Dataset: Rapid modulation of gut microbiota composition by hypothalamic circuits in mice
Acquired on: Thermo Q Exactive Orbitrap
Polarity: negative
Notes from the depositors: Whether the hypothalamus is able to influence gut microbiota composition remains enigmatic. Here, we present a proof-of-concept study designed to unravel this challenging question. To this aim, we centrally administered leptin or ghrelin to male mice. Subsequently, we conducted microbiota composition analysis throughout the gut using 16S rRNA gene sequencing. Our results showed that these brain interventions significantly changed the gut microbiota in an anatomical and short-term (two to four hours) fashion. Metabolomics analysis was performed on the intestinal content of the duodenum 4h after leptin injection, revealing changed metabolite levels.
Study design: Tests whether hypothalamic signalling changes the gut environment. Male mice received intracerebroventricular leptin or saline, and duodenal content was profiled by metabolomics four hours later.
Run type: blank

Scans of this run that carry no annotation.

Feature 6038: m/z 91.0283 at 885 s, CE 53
81.8624|1000; 68.7939|735; 59.7887|724; 58.6353|673; 53.6429|608

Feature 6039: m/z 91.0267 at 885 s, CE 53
67.5602|1000; 74.3637|933; 61.8515|842; 50.4637|699

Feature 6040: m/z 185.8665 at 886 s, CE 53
61.9884|1000; 91.9929|417; 157.8864|312; 139.8744|298; 91.9879|283; 129.0043|273; 57.9757|253; 96.9809|237

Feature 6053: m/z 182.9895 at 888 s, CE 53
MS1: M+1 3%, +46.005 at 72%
68.9958|1000; 112.9871|255

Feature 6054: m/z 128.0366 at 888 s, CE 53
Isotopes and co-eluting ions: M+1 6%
128.0368|1000; 102.9111|83; 58.2347|80; 97.1942|77; 79.2619|76; 65.2878|67; 62.1136|65

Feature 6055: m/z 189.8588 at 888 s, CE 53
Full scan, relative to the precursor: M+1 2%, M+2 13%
61.9884|1000; 143.8665|714; 161.8770|454; 91.9915|75; 189.8601|54; 102.9244|38; 68.9945|34; 90.1204|33; 106.9966|33; 54.9002|30

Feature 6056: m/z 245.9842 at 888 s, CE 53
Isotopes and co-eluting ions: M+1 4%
61.9884|1000; 68.9961|28

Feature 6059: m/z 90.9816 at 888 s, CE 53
54.2810|1000

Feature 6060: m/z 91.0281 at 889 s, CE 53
51.0515|1000; 53.1384|932; 65.0325|921; 53.8964|841

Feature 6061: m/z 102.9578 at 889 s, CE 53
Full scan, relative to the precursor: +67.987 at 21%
61.9880|1000; 63.0192|922; 64.1597|900; 63.7346|896; 56.1131|846

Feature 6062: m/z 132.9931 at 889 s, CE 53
68.9959|1000; 62.9634|224; 50.9300|178

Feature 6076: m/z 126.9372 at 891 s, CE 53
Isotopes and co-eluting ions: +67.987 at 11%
82.9467|1000; 91.9918|399; 117.7719|164; 52.5777|128

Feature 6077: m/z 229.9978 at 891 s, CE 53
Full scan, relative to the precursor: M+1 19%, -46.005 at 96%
68.9959|1000; 69.9995|350; 112.9875|181; 113.9908|151; 209.8763|99; 128.0452|96; 84.9065|88; 54.9005|77

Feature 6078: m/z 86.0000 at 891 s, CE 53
86.0002|1000; 82.8598|215

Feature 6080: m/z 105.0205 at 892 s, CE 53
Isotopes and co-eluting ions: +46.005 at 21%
59.0138|1000; 82.3173|140; 78.6841|125; 50.6515|124; 56.1375|121; 73.3942|119; 96.1859|119; 58.4627|118

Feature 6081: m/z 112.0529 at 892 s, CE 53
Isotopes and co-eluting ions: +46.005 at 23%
112.0527|1000; 91.9908|833; 104.0585|316; 64.4113|301; 56.7123|241

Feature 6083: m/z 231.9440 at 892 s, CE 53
61.9883|1000; 99.9266|248; 91.9914|245; 212.1018|126; 159.2081|123

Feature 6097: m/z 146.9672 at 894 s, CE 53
61.9883|1000

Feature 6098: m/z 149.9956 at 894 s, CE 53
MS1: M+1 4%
149.9953|1000; 83.9495|669; 57.0534|593; 52.9235|573

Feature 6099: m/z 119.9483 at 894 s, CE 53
61.9884|1000; 92.9106|36; 59.9299|34; 67.0790|33; 98.1160|33

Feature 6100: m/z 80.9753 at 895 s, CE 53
52.1833|1000; 62.8316|963; 70.9244|945; 79.4235|913; 53.9874|907; 62.3277|828; 57.2685|783

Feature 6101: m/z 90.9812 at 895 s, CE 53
77.3603|1000; 80.1433|957; 70.6450|933; 58.4517|893

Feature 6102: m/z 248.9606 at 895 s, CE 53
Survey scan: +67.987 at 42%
91.9913|1000; 75.0101|432; 83.0555|398; 72.9418|395

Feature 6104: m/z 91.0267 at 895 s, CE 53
81.0504|1000; 67.9988|874; 87.9255|827; 80.9604|804

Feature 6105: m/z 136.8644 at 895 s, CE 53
136.8638|1000; 91.9921|628; 73.9311|400; 135.0984|387; 77.9620|306

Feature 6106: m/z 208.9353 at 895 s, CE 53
91.9918|1000; 171.6701|520; 126.5121|508; 145.5735|483; 132.9800|470; 57.0435|417; 54.1035|375; 59.7104|361; 52.1526|357

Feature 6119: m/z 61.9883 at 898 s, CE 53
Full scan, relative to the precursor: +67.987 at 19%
61.9884|1000

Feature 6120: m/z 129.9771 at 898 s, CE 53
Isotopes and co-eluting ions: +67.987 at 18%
61.9883|1000; 91.9910|24; 109.2695|22; 73.2375|22

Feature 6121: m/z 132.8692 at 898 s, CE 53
132.8694|1000; 68.9958|556; 98.0049|146; 96.0933|132; 108.0565|129; 52.0664|101

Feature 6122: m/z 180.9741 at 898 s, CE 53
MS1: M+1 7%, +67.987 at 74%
92.9208|1000; 91.9900|678; 112.9873|504; 66.3252|447; 100.6412|427; 104.4161|406; 64.6672|353; 57.3910|348

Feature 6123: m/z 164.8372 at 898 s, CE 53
164.8382|1000; 96.9613|598; 78.9598|390; 159.1070|366; 144.1196|332

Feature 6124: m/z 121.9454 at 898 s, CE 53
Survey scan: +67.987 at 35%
61.9883|1000; 97.6179|106; 95.2689|102; 54.3643|97

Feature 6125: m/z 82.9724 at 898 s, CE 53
59.4586|1000; 64.1040|916; 63.1174|887; 75.2089|820; 51.4958|775

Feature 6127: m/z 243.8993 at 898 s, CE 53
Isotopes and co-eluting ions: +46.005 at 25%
61.9883|1000; 205.8336|272; 117.8606|239; 90.0728|238; 101.8882|219; 139.9735|216

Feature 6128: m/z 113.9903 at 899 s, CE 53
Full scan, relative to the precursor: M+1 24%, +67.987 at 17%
68.6730|1000; 81.4346|963; 83.4814|952; 66.1692|931; 55.3513|858

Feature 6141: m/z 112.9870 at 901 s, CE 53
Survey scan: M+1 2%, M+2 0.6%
68.9958|1000; 112.9871|52; 91.9922|25

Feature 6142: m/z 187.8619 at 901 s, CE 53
61.9883|1000; 141.8695|522; 159.8800|406; 187.8622|44

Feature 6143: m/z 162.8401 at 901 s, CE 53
162.8404|1000; 61.9883|333; 91.9909|184; 99.8546|83

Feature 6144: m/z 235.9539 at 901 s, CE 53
61.9883|1000; 91.9887|44; 149.1445|31; 175.1928|26

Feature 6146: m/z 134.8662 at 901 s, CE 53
134.8668|1000; 92.0264|672; 89.0252|262; 65.0146|226; 91.9886|125; 94.0932|113; 71.0140|108
